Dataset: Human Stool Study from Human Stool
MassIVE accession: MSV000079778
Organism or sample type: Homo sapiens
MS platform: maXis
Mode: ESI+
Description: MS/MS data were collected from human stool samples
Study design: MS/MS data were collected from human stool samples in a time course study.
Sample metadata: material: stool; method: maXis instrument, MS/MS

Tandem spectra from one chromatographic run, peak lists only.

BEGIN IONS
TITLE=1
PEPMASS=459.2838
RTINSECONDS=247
110.0677 28
116.0682 25
120.0815 46
136.0752 24
144.0848 21
156.0755 41
171.0747 22
172.0688 22
180.1026 100
183.1178 29
187.1112 26
196.0961 28
197.0996 21
200.1404 31
201.1277 55
215.1085 22
218.0928 22
228.1366 25
229.1223 31
232.1002 26
254.0818 21
263.1412 26
335.1741 21
417.2517 39
418.1461 24
426.1808 27
442.1683 22
457.2193 21
END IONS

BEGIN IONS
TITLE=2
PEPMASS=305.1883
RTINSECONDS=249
108.0918 10
115.0519 11
120.0799 15
121.0893 15
122.0606 10
124.0794 11
130.0636 9
135.0967 10
136.0784 20
136.1120 9
138.0918 35
141.0676 10
146.0812 9
147.0496 12
148.0782 9
160.0758 10
162.0926 12
164.0718 26
178.0896 10
180.1035 100
181.1070 15
188.0719 9
201.0817 9
232.0622 9
233.0695 39
234.0733 17
244.1034 9
289.1296 11
END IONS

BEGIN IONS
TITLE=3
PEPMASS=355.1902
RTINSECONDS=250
105.0723 6
110.0738 6
112.0787 4
120.0835 5
123.0448 4
126.0926 7
136.0758 10
137.0799 5
138.0569 10
148.0781 5
149.0636 5
152.0747 7
162.0914 4
166.0508 10
166.0874 6
178.1025 4
180.0676 14
180.1051 4
182.0690 4
194.0831 5
194.1143 5
196.0992 100
197.0999 14
198.0768 16
199.1825 5
212.0921 8
217.0970 4
310.2107 5
END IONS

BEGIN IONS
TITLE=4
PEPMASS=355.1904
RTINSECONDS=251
120.0455 3
120.0838 4
122.0598 3
126.0904 8
136.0769 9
138.0558 10
148.0395 3
150.0938 3
152.0713 7
156.0797 3
163.1239 3
166.0521 7
166.0805 3
170.0844 3
172.0811 3
180.0673 15
180.1068 6
184.0641 4
195.1497 3
196.0990 100
197.1022 12
198.0779 15
199.0843 5
199.1813 6
212.0939 6
261.1640 5
289.1544 3
353.1914 4
END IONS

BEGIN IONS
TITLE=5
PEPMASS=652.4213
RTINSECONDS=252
116.0703 30
127.0363 29
133.0871 100
136.0782 48
145.0951 40
159.0970 30
164.0717 86
175.1037 25
177.1131 77
182.0814 95
199.1857 28
205.0977 27
213.1335 34
243.0689 29
247.1150 31
263.1456 37
263.1906 30
295.1238 27
304.1246 27
309.1845 34
329.1497 31
336.1276 36
349.1254 48
390.1823 29
565.1894 28
632.2035 26
635.4001 30
650.3133 27
END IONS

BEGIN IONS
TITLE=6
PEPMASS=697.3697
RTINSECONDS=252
130.0877 21
136.0781 15
139.0378 18
147.0786 17
156.0747 17
164.0725 23
180.1031 33
181.0528 15
182.0825 42
194.1103 21
209.1353 15
212.1194 15
219.0498 17
238.0460 15
254.1499 16
257.1068 15
307.1684 15
311.1384 17
328.1716 19
342.2168 19
347.1618 17
457.2552 40
622.1231 19
677.2607 20
680.1863 18
694.3094 17
695.3192 20
697.3705 100
END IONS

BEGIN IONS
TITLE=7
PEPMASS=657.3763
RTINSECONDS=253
129.1008 11
136.0790 17
163.0399 12
164.0719 18
168.1045 13
182.0825 40
183.0898 13
185.0903 11
185.1615 13
197.0921 11
199.1009 11
216.1473 10
226.1273 11
229.1526 11
274.1086 11
325.1893 12
330.1750 11
331.1677 16
346.1496 14
347.1633 11
348.1691 11
364.1866 10
371.0889 10
390.1768 10
469.1410 13
599.2245 11
612.2701 11
657.3754 100
END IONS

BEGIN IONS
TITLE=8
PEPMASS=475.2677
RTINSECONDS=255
120.0803 18
128.0676 12
129.1026 11
136.0770 19
150.0598 14
164.0719 12
166.0875 21
177.0997 12
180.1015 14
185.1616 21
187.1157 13
215.1454 38
219.1499 11
229.1157 15
229.1557 34
233.1700 15
243.1302 16
245.1279 13
315.1353 11
342.1267 12
346.1796 12
377.2691 13
414.2486 14
457.2608 14
460.3097 17
472.2522 12
473.2831 13
475.2703 100
END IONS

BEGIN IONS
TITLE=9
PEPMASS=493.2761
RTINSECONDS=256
120.0822 18
128.0685 12
130.0650 11
147.0441 10
159.0891 11
166.0905 21
180.1024 27
185.0940 12
186.0829 11
200.1394 19
205.0999 15
223.1167 13
229.1504 13
243.1399 11
247.1149 10
263.1417 16
307.1314 17
327.1167 11
348.1945 13
368.2607 19
386.2752 12
397.2903 10
414.2475 20
415.2615 12
457.2557 14
475.2662 100
476.2682 43
477.2694 10
END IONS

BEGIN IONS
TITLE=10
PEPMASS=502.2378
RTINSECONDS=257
104.0505 26
136.0771 63
151.0326 24
159.0587 26
164.0715 24
173.1307 36
178.0900 29
180.1002 44
182.0798 68
185.1654 25
208.0988 24
209.1016 24
225.1267 37
227.1054 24
229.1547 100
230.1584 38
245.1126 27
261.1021 24
265.1273 24
273.1667 24
309.1499 35
311.1452 26
315.1367 34
344.1215 31
345.1498 48
375.1619 51
400.1692 26
499.1969 25
END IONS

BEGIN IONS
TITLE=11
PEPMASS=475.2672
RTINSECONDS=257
116.0695 23
120.0818 100
130.0643 24
136.0752 26
141.0623 24
176.1127 20
180.1029 53
181.0991 19
187.1458 19
200.1410 30
215.0851 24
215.1420 28
219.1171 23
219.1506 19
229.1587 22
236.1229 26
247.1207 22
259.1136 22
263.1396 37
265.1252 26
267.1249 20
267.1506 26
297.1124 21
302.1353 24
368.2680 40
458.2804 23
460.3066 24
475.2693 73
END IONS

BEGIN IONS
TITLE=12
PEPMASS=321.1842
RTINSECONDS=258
108.0825 13
122.0965 14
124.0710 7
126.0947 15
134.0991 7
136.0781 9
137.0797 7
146.1053 8
150.0919 13
151.0771 6
161.1060 8
176.1074 6
177.0585 7
178.0823 13
180.1044 17
182.1215 24
196.0979 100
197.0999 15
198.1034 10
208.0979 6
212.0702 7
229.0918 10
230.1506 7
246.0738 7
251.1340 7
263.1733 7
263.1914 8
276.1631 7
END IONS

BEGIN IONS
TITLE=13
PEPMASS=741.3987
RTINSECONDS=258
116.0734 12
128.0710 11
129.1078 13
136.0757 24
180.1059 17
181.0491 14
182.0779 11
213.1209 12
213.1697 11
217.1406 13
229.1517 11
240.0771 11
273.0684 12
291.1165 11
312.1488 12
313.1497 11
331.1329 16
345.1091 13
432.1553 11
455.7032 11
478.1269 11
495.2642 11
549.1180 13
555.1994 11
678.3621 13
739.2584 12
739.2952 12
741.3957 100
END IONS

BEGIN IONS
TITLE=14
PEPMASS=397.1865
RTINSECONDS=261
91.0560 4
117.0716 10
118.0677 32
119.0702 2
130.0669 8
131.0744 10
132.0813 3
134.0977 1
144.0826 12
145.0848 1
146.0979 9
147.1016 1
162.0934 7
164.0728 28
165.0756 3
172.0768 2
172.1124 2
188.0721 1
190.0905 100
191.0919 16
192.0946 2
235.1105 4
247.1101 2
351.1787 93
351.7908 2
352.1789 43
353.1810 5
397.1823 16
END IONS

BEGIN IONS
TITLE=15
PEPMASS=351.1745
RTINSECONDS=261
103.0582 7
105.0733 7
111.0501 6
120.0799 6
126.0929 7
130.0660 10
131.0724 8
133.0701 8
134.0940 7
136.0776 39
138.0577 7
144.0813 12
147.0466 9
156.0827 7
162.0948 8
164.0727 16
166.0862 7
170.0607 7
175.1215 6
180.1048 13
190.0897 21
195.1137 6
196.0991 100
197.1004 11
229.1003 7
334.2117 7
336.2252 7
351.1731 8
END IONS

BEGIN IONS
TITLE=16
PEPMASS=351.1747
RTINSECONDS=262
107.0617 18
118.0673 20
126.0568 13
130.0642 27
132.0815 15
136.0762 14
137.0674 16
150.0886 11
152.0717 17
157.0997 15
163.0558 13
163.0882 11
175.1239 17
180.1006 20
190.0864 34
191.0916 12
194.1173 30
196.1000 100
196.1315 15
222.1078 14
223.1047 11
245.1240 12
250.1593 11
257.1303 12
259.0694 11
261.1661 11
334.2150 12
351.1721 28
END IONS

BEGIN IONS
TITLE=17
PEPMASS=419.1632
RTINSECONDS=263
120.0842 31
130.0654 30
132.0815 32
132.1026 22
153.0578 24
159.0941 71
159.1234 21
160.0983 22
162.0992 22
164.0735 22
170.0628 21
170.0999 21
180.1040 37
188.0725 38
204.0692 25
205.0938 23
209.0995 31
235.1413 22
249.0712 42
257.0928 47
277.0685 59
278.0754 51
294.1642 21
295.0780 100
296.0823 57
297.0864 25
417.1716 22
419.1620 37
END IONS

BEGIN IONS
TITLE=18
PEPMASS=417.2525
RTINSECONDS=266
110.0654 32
127.0879 59
130.0654 35
132.0806 37
139.0382 24
144.0814 29
159.0928 100
163.0407 27
164.1118 25
170.0576 26
171.0643 31
179.1263 24
180.1038 80
187.0866 41
188.0731 48
190.0937 25
204.1140 26
209.1363 29
257.0888 25
258.1668 26
271.1008 29
283.1015 28
296.0714 34
301.1589 60
303.1795 28
306.0891 33
308.1475 26
415.2607 30
END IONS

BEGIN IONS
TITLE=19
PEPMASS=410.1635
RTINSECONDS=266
112.0896 19
120.0813 76
123.0519 28
130.0639 19
136.0783 24
137.0768 18
148.1093 21
160.0776 19
178.1327 27
180.1053 65
181.1102 24
184.0726 25
188.0737 31
196.0956 19
217.1340 20
232.0876 19
239.0832 20
250.1018 21
251.1192 27
261.1516 18
274.1064 43
302.1398 21
316.1059 23
322.1622 38
374.1453 19
392.1573 22
393.1655 20
410.1633 100
END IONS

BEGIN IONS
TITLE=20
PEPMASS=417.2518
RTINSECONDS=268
110.0716 23
120.0830 22
121.0859 25
127.0890 23
138.0910 23
143.1186 26
144.0773 23
149.0640 25
152.0749 25
159.0931 50
170.0556 30
171.1131 31
177.0809 22
180.1030 100
187.0900 28
205.0766 22
216.1036 23
218.0657 24
218.0916 22
225.1311 26
238.1003 25
239.0974 24
251.0983 24
258.1649 25
301.1624 33
314.0623 22
415.1786 28
415.2109 31
END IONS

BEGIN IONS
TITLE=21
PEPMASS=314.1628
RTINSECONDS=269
101.0247 10
105.0720 17
107.0504 10
126.0919 100
128.0720 14
138.0549 11
138.0907 11
140.1059 12
145.0687 13
148.1229 12
166.0858 11
174.0941 11
179.0777 11
180.1027 25
186.1135 12
194.1129 15
196.1345 31
197.1393 10
208.1322 38
213.1343 24
236.1292 43
248.0814 12
253.0836 10
270.1550 12
278.1355 25
281.1202 10
296.1527 22
297.1635 10
END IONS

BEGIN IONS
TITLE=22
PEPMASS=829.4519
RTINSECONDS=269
155.0716 10
180.1055 10
199.1820 5
201.0964 5
207.1180 5
227.1038 7
229.1527 5
235.1132 5
245.1909 4
272.1294 5
291.1727 7
293.1542 5
293.1796 5
294.1233 7
303.1377 5
331.1026 5
337.1400 5
341.1188 5
369.1765 5
400.1615 5
401.1650 6
472.2318 5
481.2128 6
518.2120 4
535.1644 5
584.3242 4
718.2304 5
829.4498 100
END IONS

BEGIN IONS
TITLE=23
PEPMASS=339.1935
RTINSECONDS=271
122.0598 2
124.0760 2
126.0912 2
136.0767 47
137.0788 6
138.0927 2
140.1169 1
152.0712 3
152.1047 1
164.0717 100
165.0757 13
166.0774 1
171.1135 1
180.1041 3
182.0815 17
183.0860 1
289.1624 1
304.1859 1
END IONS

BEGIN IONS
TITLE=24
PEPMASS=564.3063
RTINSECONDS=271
102.0583 30
110.0709 37
120.0809 72
120.0984 35
130.0840 60
149.0581 31
180.1050 100
181.0485 42
182.0958 48
184.0939 32
207.1128 29
212.1092 42
217.1320 29
235.1062 32
236.1053 35
248.1199 30
254.1113 72
272.1252 100
300.1467 30
303.1585 40
304.1027 31
336.1951 35
356.1503 43
384.1311 32
413.1836 32
417.1844 31
474.2803 58
564.3032 52
END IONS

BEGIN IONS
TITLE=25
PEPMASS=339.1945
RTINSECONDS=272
56.9770 1
120.0848 1
122.0624 1
124.0757 3
126.0912 2
136.0768 43
137.0798 4
138.0859 1
140.0672 1
150.0548 1
164.0721 100
165.0756 7
166.0815 1
176.1232 1
179.0816 1
180.1016 2
182.0820 17
182.1181 1
183.0849 2
184.0832 1
187.1172 1
198.0595 1
END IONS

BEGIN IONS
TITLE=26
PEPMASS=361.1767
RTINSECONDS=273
120.0813 46
126.0882 29
133.1009 38
137.1043 31
146.0612 32
147.0475 33
154.0926 29
154.1264 41
162.0952 32
170.0626 28
173.1300 44
179.1234 30
180.1037 43
189.0568 31
189.0947 28
197.1108 31
198.0900 40
204.0629 84
204.1283 31
205.0525 36
212.1062 36
227.1368 31
299.1816 28
323.0572 29
345.2155 31
346.1613 32
359.1525 34
361.1728 100
END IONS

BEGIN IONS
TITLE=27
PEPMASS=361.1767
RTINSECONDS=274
123.0414 23
126.0912 23
148.0768 22
148.1072 23
156.0744 44
161.0683 22
180.1021 22
183.0798 25
185.0628 27
185.1052 22
201.1266 25
203.1464 29
204.0654 78
205.0462 26
215.0829 22
220.1344 48
225.1324 24
230.0868 24
245.1325 22
257.0919 32
283.1494 23
285.1367 24
291.1105 25
298.1403 22
301.1139 38
325.1025 23
345.2151 23
361.1806 100
END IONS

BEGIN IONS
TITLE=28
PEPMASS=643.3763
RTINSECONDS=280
108.0833 2
120.0810 1
124.0759 3
136.0768 2
138.0929 9
139.0959 1
150.0918 1
162.0903 2
164.0700 1
166.0869 24
167.0912 5
168.1012 8
180.1030 68
181.1056 8
182.0827 2
182.1103 2
183.1152 1
196.0978 1
245.1657 14
246.1675 2
247.1725 1
287.1785 4
305.1886 100
306.1902 22
307.1928 3
345.1791 1
361.1771 1
END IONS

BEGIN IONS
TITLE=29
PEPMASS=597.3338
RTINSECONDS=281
111.0474 10
147.0481 11
157.1342 12
164.0727 17
166.0899 19
180.1012 43
181.1035 17
182.0807 16
205.0960 11
290.1390 10
292.0990 17
305.1873 17
306.1885 11
339.0984 12
343.1672 11
344.1787 13
345.1833 76
346.1871 15
347.1862 11
372.1783 12
470.2695 51
471.2720 15
472.2508 100
473.2550 22
474.2569 12
554.1865 10
595.1830 11
597.3323 81
END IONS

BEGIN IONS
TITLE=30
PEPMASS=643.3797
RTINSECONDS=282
108.0811 3
120.0799 4
126.0898 2
138.0925 7
139.0945 3
157.1353 2
164.0741 2
166.0869 26
167.0928 4
168.1024 12
180.1031 67
181.1059 13
182.0820 2
185.1270 4
213.1196 2
213.1629 4
243.1280 3
245.1649 12
246.1697 3
284.1998 2
287.1772 3
305.1881 100
306.1898 21
307.1935 3
341.0670 2
342.2043 2
413.2443 2
641.3025 2
END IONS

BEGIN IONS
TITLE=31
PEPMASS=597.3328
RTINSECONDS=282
116.0706 4
120.0837 3
138.0900 4
166.0856 10
168.1049 6
180.1020 36
181.1059 4
182.0847 4
200.0495 3
230.0606 3
245.1643 6
258.1186 3
274.0820 3
276.1630 4
290.1354 6
292.0983 100
293.1007 15
294.0992 11
302.1182 3
305.1891 33
306.1883 6
344.1776 3
345.1838 9
364.1879 3
470.2693 6
472.2457 8
595.3347 3
597.3325 6
END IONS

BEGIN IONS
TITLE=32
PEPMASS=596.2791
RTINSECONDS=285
138.0907 2
166.0866 9
168.1012 3
180.1021 22
181.1073 3
200.0512 3
214.0655 3
228.0812 2
245.1625 4
246.0914 2
257.0854 2
258.1099 3
259.1096 2
274.0868 3
290.1377 3
292.0980 100
293.0996 12
294.0963 6
305.1872 15
344.1691 2
345.1843 10
346.1877 2
470.2655 6
471.2686 3
472.2469 15
473.2505 3
473.3162 2
474.2512 2
END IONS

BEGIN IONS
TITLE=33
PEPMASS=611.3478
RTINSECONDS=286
126.0913 4
142.0854 3
166.0863 10
180.1021 12
285.1618 3
303.1708 3
305.1894 5
317.1386 3
343.1674 45
344.1747 41
345.1830 100
346.1862 20
466.2368 8
467.2444 6
468.2492 9
469.2573 7
470.2699 80
471.2708 25
472.2721 4
484.2514 9
485.2495 6
486.2638 60
487.2662 17
565.3051 4
591.3218 9
592.3288 3
609.3329 17
611.3479 85
END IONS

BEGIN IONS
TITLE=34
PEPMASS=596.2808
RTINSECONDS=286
110.0742 2
120.0812 2
166.0882 3
180.1027 15
181.1042 2
182.0802 2
202.0599 2
210.1101 2
214.0641 3
228.0791 3
245.1691 2
246.0887 5
248.1014 2
256.0761 2
258.1085 2
274.0885 6
290.1303 3
292.0978 100
293.1000 17
294.0968 6
303.1752 2
305.1882 7
344.1732 2
345.1821 9
346.1852 2
470.2673 5
472.2470 15
473.2472 4
END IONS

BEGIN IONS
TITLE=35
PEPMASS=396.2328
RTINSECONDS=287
118.0667 8
120.0801 4
121.0884 3
126.0920 5
131.0724 4
133.0632 3
136.0771 3
138.0951 4
146.0988 4
162.0913 3
164.0716 7
180.1028 100
181.1045 13
190.0874 31
191.0868 3
192.0967 3
197.0327 2
218.1193 2
249.1216 2
272.1288 7
273.1268 3
286.0316 11
287.0288 3
288.0246 4
295.1472 4
296.1533 3
351.1712 34
352.1692 12
END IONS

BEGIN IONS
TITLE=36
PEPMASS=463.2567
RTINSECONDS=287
104.0563 2
110.0732 3
116.0721 15
120.0797 18
126.0905 3
129.1044 2
132.0818 3
144.0816 4
151.0408 2
157.1322 2
159.0890 3
162.0917 10
168.0727 3
169.0929 2
180.1006 10
205.0942 2
207.1143 100
208.1168 16
229.1566 8
235.1086 35
236.1137 4
243.1431 2
263.0534 2
321.1553 2
340.1303 3
348.1899 3
352.1172 2
463.2577 4
END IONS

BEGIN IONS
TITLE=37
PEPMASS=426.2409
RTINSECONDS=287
120.0815 100
126.0953 18
133.0701 12
137.0647 14
139.0486 12
150.0950 14
162.0863 31
163.0441 13
166.0869 21
168.1036 13
180.1023 46
201.0604 13
226.0954 13
233.1655 32
235.1391 15
238.0750 13
239.1228 12
256.1382 14
257.1025 12
261.1335 13
278.0838 15
299.1487 13
301.1208 14
313.1633 20
317.1018 13
408.1557 16
409.1897 17
424.2242 19
END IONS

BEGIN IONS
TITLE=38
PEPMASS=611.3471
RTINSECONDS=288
126.0926 4
166.0874 7
180.1025 19
299.1445 3
303.1692 4
305.1855 5
330.1606 3
343.1667 44
344.1749 43
345.1826 81
346.1864 16
440.2239 3
466.2363 8
468.2487 6
469.2606 8
470.2676 71
471.2702 19
472.2776 4
484.2468 6
485.2534 6
486.2634 61
487.2664 16
488.2686 5
565.3034 5
591.3170 10
592.3323 5
609.3296 22
611.3463 100
END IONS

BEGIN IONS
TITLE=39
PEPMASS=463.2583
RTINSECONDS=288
103.0550 6
110.0687 5
116.0708 13
120.0816 20
138.0941 4
144.0824 6
145.0898 4
150.0538 4
162.0925 10
163.0983 5
168.0719 4
178.0874 5
180.1027 16
181.1022 4
187.0902 5
192.1070 4
201.1228 4
207.1135 100
208.1159 13
216.1041 4
229.1558 9
235.1085 20
236.1177 5
280.1252 6
291.1450 4
332.1566 4
399.2267 4
461.1512 4
END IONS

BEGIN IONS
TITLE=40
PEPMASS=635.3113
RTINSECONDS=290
102.0565 4
166.0874 11
180.1042 17
181.0534 5
194.0826 4
196.1023 4
202.0798 5
227.1673 5
229.1070 5
236.0945 6
273.1652 4
287.1416 4
288.1418 5
305.1908 11
316.1116 4
341.1468 4
343.1672 100
344.1700 42
345.1711 9
400.1152 7
466.2450 6
467.2472 11
468.2483 6
510.2251 9
511.2395 9
512.2234 5
633.3507 12
635.3116 26
END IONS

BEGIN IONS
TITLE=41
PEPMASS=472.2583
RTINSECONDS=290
136.0755 16
137.0997 13
164.0817 37
166.0815 23
168.0987 35
180.1016 100
182.0916 72
187.1133 13
199.1831 25
204.0922 14
215.1348 16
229.1073 24
229.1548 19
248.1067 19
255.0752 13
282.0894 14
288.1346 15
288.1633 19
301.1595 23
303.1776 18
309.0888 30
311.1344 14
327.1058 14
345.1746 27
347.1714 96
348.1762 47
430.1913 14
472.2569 29
END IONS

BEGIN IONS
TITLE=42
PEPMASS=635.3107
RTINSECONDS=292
133.0875 14
136.0779 11
151.0409 13
155.0694 12
161.0550 10
163.0437 9
180.1021 22
182.0891 9
189.0922 9
197.1290 12
201.1264 9
210.1166 11
226.0888 9
237.1170 13
244.0907 11
251.1215 11
273.1715 9
315.1400 9
342.1549 9
343.1664 100
344.1705 38
345.1734 18
361.1617 9
510.2276 12
575.2867 9
633.2598 9
633.3346 22
635.3062 21
END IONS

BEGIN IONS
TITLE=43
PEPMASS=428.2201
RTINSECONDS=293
120.0807 100
126.0899 22
137.0615 19
138.0554 18
152.0711 30
163.0395 17
166.0879 31
167.0934 18
180.1023 42
181.1068 19
184.9961 17
188.0711 21
228.0661 17
233.1645 28
234.1669 25
242.1269 41
243.1125 95
245.1301 18
293.1951 17
303.1342 69
304.1396 27
317.1044 19
342.1015 16
350.1901 43
351.1870 24
368.2029 29
369.1927 16
428.2229 19
END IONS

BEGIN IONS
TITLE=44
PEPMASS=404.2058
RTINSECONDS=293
108.0845 10
123.0683 10
135.0814 10
159.0890 11
165.0551 10
173.1030 9
176.1101 9
180.1028 14
194.1157 9
195.0623 9
215.0865 9
219.1436 12
220.1347 32
223.0993 9
227.1152 10
230.0330 12
252.1300 16
258.0309 20
260.1255 12
272.1291 10
283.1420 10
286.0266 100
295.1657 9
304.0390 13
327.1773 9
344.1836 85
345.1882 16
404.2040 60
END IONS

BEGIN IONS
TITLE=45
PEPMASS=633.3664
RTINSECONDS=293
120.0796 9
133.0857 10
136.0770 4
166.0849 5
168.1003 6
180.1021 14
199.0948 4
213.0867 4
225.1286 4
255.1364 4
264.1656 4
290.1359 4
293.1431 4
305.1739 4
315.1255 4
331.0964 4
343.1664 100
344.1734 25
345.1740 6
419.1565 4
466.2338 4
467.2440 6
469.2652 4
470.2610 5
507.2670 4
510.2275 6
511.2268 6
512.2355 7
END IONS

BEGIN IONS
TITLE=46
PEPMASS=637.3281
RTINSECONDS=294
180.1017 1
271.1442 2
329.1525 1
343.1676 34
344.1755 100
345.1782 19
346.1800 3
468.2514 3
469.2607 20
470.2636 7
471.2658 2
512.2439 11
513.2447 4
514.2490 1
637.3273 37
END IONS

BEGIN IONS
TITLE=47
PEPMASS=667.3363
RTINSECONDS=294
120.0831 18
156.0733 13
180.1017 39
215.1352 14
229.1296 12
275.1698 11
293.1806 13
299.1335 14
309.1019 11
313.1589 12
342.2043 12
343.1649 14
344.1742 12
345.1837 12
349.1837 13
358.1865 12
373.1743 32
374.1846 11
394.2154 14
438.2026 15
466.2360 100
467.2413 98
468.2440 46
498.2688 14
499.2693 27
510.2212 20
635.3093 27
636.3159 27
END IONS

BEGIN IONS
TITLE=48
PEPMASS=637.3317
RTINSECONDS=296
271.1461 3
285.1600 1
329.1512 2
343.1686 45
344.1774 100
344.7834 1
345.1788 24
346.1804 3
396.2297 1
468.2528 2
469.2607 16
470.2631 6
471.2667 1
512.2433 12
513.2465 4
637.3300 33
END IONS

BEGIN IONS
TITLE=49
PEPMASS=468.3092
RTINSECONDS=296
110.0717 59
111.0765 8
120.0808 8
128.0703 8
137.0609 7
156.0770 100
157.0793 11
180.1019 48
198.0827 8
209.1236 6
213.1538 6
214.0801 7
254.0893 8
271.1427 7
278.1853 7
284.0983 7
285.1608 12
328.1220 8
329.1469 7
343.1681 20
344.1738 89
345.1774 40
346.1817 10
448.2624 7
466.2021 7
466.2712 7
466.3001 7
468.3088 48
END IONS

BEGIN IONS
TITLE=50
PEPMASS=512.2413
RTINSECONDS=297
120.0796 47
126.0899 26
128.0721 22
137.0614 34
144.0821 26
147.0502 22
147.0768 39
150.0966 23
163.0371 23
166.0873 23
168.1044 22
171.1075 21
177.0507 23
180.1028 100
183.0348 22
187.0855 23
204.0761 25
223.1358 24
224.0933 28
244.1017 22
253.1129 23
263.1431 23
286.0735 22
303.0775 26
304.0882 22
345.1473 31
371.1282 23
388.1857 37
END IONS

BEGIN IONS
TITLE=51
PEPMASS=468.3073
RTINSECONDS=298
110.0735 41
120.0808 10
126.0922 11
141.0676 15
149.0954 17
156.0768 42
166.0883 12
178.0882 10
179.0872 13
180.1023 75
199.1825 28
207.1090 10
233.1674 10
245.1826 10
277.0576 12
285.1543 13
299.2361 12
305.2160 13
313.0712 9
315.1281 10
343.1687 29
344.1732 100
345.1769 46
346.1311 33
422.2957 10
450.2979 10
466.2099 11
468.3022 26
END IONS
